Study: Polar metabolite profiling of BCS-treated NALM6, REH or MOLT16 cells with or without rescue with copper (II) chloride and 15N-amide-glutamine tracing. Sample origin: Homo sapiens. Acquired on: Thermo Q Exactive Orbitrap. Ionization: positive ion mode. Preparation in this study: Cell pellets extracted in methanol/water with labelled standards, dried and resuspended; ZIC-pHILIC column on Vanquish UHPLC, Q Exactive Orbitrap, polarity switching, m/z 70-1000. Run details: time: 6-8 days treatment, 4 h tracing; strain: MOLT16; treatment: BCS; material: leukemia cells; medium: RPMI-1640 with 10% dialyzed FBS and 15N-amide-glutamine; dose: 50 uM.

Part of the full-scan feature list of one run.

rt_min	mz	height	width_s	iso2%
19.25	465.885	5.4e5	22	-
19.25	128.939	5.4e5	14	-
19.25	970.742	4.7e5	16	-
19.25	740.782	4.0e5	23	-
19.25	381.902	3.5e5	25	-
19.25	678.764	3.3e5	14	-
19.25	721.774	3.3e5	26	-
19.27	705.834	4.0e5	25	-
19.27	253.931	1.8e5	13	-
19.27	101.071	1.2e5	46	-
19.30	226.936	2.6e5	14	-
19.30	290.240	1.5e5	43	-
19.32	158.097	3.5e5	632	-
19.32	717.328	2.4e5	7	-
19.32	286.927	2.2e5	22	-
19.32	824.762	1.9e5	15	-
19.32	199.144	1.6e5	43	-
19.32	150.027	1.5e5	46	-
19.32	112.112	1.4e5	16	-
19.32	418.870	1.4e5	15	-
19.35	274.897	5.7e5	16	-
19.35	128.968	5.0e5	30	-
19.35	655.329	2.0e5	10	-
19.35	315.935	1.4e5	9	-
19.35	823.291	1.3e5	10	-
19.37	420.331	2.1e5	39	-
19.37	172.133	1.8e5	42	-
19.37	678.779	1.8e5	13	-
19.37	666.320	1.5e5	7	-
19.37	117.102	1.2e5	39	-
19.40	234.076	1.5e5	25	-
19.40	268.893	1.3e5	10	-
19.40	908.744	1.2e5	10	-
19.40	294.872	1.0e5	10	-
19.40	770.307	8.8e4	15	-
19.42	266.172	2.7e5	60	-
19.42	834.282	1.1e5	7	-
19.42	175.090	9.6e4	36	-
19.42	976.662	8.8e4	12	-
19.42	308.885	8.6e4	15	-
19.44	113.107	2.8e5	58	-
19.44	133.079	2.6e5	45	-
19.44	415.008	9.8e4	35	-
19.44	484.843	8.4e4	22	-
19.44	245.193	7.0e4	35	-
19.47	144.928	8.4e5	13	-
19.47	83.060	1.4e5	39	-
19.47	312.906	1.3e5	15	-
19.47	175.119	1.0e5	18	-
19.47	189.196	8.8e4	35	-
19.47	343.143	8.5e4	22	-
19.49	140.972	4.8e5	35	-
19.49	180.964	4.0e5	34	-
19.49	112.039	7.3e4	32	-
19.52	119.086	6.2e5	342	-
19.52	214.090	2.2e5	45	-
19.52	835.754	9.8e4	15	-
19.52	313.142	8.9e4	35	-
19.52	136.112	8.4e4	36	-
19.52	170.118	8.1e4	35	-
19.52	172.141	7.1e4	30	-
19.52	215.223	7.1e4	32	-
19.52	155.107	6.8e4	30	-
19.54	135.081	8.2e5	339	-
19.54	179.064	1.8e5	40	-
19.54	420.318	1.6e5	43	-
19.54	329.004	1.3e5	40	-
19.54	393.289	1.1e5	40	-
19.54	122.006	7.1e4	25	-
19.54	279.092	7.0e4	7	-
19.57	242.175	7.8e4	30	-
19.57	228.232	7.4e4	33	-
19.57	218.949	7.0e4	19	-
19.57	230.175	6.8e4	27	-
19.59	212.165	1.3e5	40	-
19.59	137.071	7.1e4	32	-
19.62	662.814	7.3e4	9	-
19.62	872.766	6.8e4	7	-
19.64	819.786	8.5e4	7	-
19.64	746.796	8.2e4	9	-
19.64	903.770	8.1e4	9	-
19.64	799.778	7.9e4	10	-
19.64	925.752	7.1e4	10	-
19.67	74.097	7.5e5	23	-
19.67	139.123	2.9e5	48	-
19.67	228.195	2.1e5	37	-
19.67	123.056	1.4e5	40	-
19.67	693.811	9.1e4	9	-
19.67	861.774	8.4e4	6	-
19.67	830.778	7.5e4	10	-
19.67	704.804	7.4e4	8	-
19.69	244.190	3.3e5	35	-
19.69	754.778	1.1e5	12	-
19.69	838.760	9.9e4	11	-
19.69	798.746	9.6e4	9	-
19.69	777.793	9.2e4	9	-
19.69	74.060	9.1e4	40	-
19.69	820.730	8.2e4	11	-
19.69	900.766	7.7e4	9	-
19.69	984.748	7.7e4	6	-
19.69	141.066	7.0e4	32	-
19.69	735.804	6.9e4	8	-
19.69	89.107	6.8e4	32	-
19.72	568.783	4.1e5	11	-
19.72	502.813	3.7e5	12	-
19.72	692.780	2.0e5	9	-
19.72	670.802	1.8e5	9	-
19.72	546.804	1.6e5	11	-
19.72	524.821	1.6e5	11	-
19.72	608.777	1.6e5	11	-
19.72	674.742	1.6e5	11	-
19.72	586.820	1.5e5	11	-
19.72	630.782	1.5e5	12	-
19.72	608.803	1.4e5	12	-
19.72	714.764	1.4e5	12	-
19.72	480.856	1.4e5	12	-
19.72	648.819	1.4e5	11	-
19.72	652.766	1.3e5	11	-
19.72	732.801	1.1e5	9	-
19.72	542.859	1.1e5	12	-
19.72	922.748	1.1e5	9	-
19.72	190.050	9.1e4	27	-
19.72	736.747	7.8e4	17	-
19.72	780.708	7.4e4	11	-
19.74	396.847	9.5e5	12	-
19.74	118.086	9.1e5	39	-
19.74	462.820	6.4e5	12	-
19.74	418.855	2.5e5	12	-
19.74	440.837	2.4e5	12	-
19.74	502.839	1.7e5	11	-
19.74	312.891	1.3e5	17	-
19.74	195.123	1.2e5	39	-
19.74	239.148	1.2e5	36	-
19.74	564.837	1.1e5	12	-
19.74	136.084	8.1e4	30	-
19.74	816.783	7.9e4	11	-
19.74	832.758	7.5e4	11	-
19.74	330.875	7.1e4	11	-
19.74	436.840	6.9e4	11	-
19.74	938.724	6.9e4	8	-
19.77	334.873	3.3e5	14	-
19.77	584.757	2.5e5	11	-
19.77	518.787	2.1e5	11	-
19.77	163.112	1.9e5	43	-
19.77	224.912	1.7e5	15	-
19.77	686.772	1.3e5	11	-
19.77	624.773	1.3e5	11	-
19.77	690.718	1.2e5	9	-
19.77	562.775	1.2e5	9	-
19.77	646.757	1.2e5	9	-
19.77	540.796	1.2e5	9	-
19.77	624.747	1.1e5	9	-
19.77	668.741	1.1e5	11	-
19.77	664.793	1.0e5	12	-
19.77	708.755	9.9e4	9	-
19.77	730.739	9.7e4	9	-
19.77	268.901	9.4e4	17	-
19.77	748.770	8.2e4	9	-
19.77	770.753	7.8e4	11	-
19.77	412.846	7.3e4	15	-
19.79	412.821	6.0e5	12	-
19.79	478.793	4.9e5	11	-
19.79	434.829	1.8e5	12	-
19.79	456.812	1.8e5	12	-
19.79	702.747	1.3e5	11	-
19.79	518.813	1.2e5	12	-
19.79	580.812	1.1e5	11	-
19.79	602.795	1.0e5	11	-
19.79	724.729	9.9e4	8	-
19.79	186.918	9.9e4	18	-
19.79	144.934	9.4e4	18	-
19.79	662.732	8.9e4	12	-
19.79	746.714	7.1e4	14	-
19.79	480.792	6.9e4	9	-
19.82	372.828	7.3e5	14	-
19.82	164.067	1.8e5	37	-
19.82	600.732	1.7e5	9	-
19.82	534.761	1.5e5	12	-
19.82	161.050	1.2e5	27	-
19.82	496.831	1.1e5	14	-
19.82	578.750	9.5e4	12	-
19.82	640.748	9.3e4	11	-
19.82	684.711	9.3e4	12	-
19.82	414.819	8.8e4	11	-
19.82	496.766	7.6e4	12	-
19.82	786.728	7.6e4	8	-
19.82	706.692	7.6e4	8	-
19.82	196.938	7.6e4	15	-
19.82	228.909	7.4e4	21	-
19.84	428.795	4.3e5	14	-
19.84	494.768	3.6e5	14	-
19.84	350.847	2.4e5	15	-
19.84	308.855	1.9e5	15	-
19.84	472.786	1.4e5	14	-
19.84	80.954	1.4e5	15	-
19.84	618.765	1.1e5	12	-
19.84	328.865	1.0e5	15	-
19.84	556.766	9.9e4	11	-
19.84	558.829	9.3e4	17	-
19.84	374.826	9.3e4	15	-
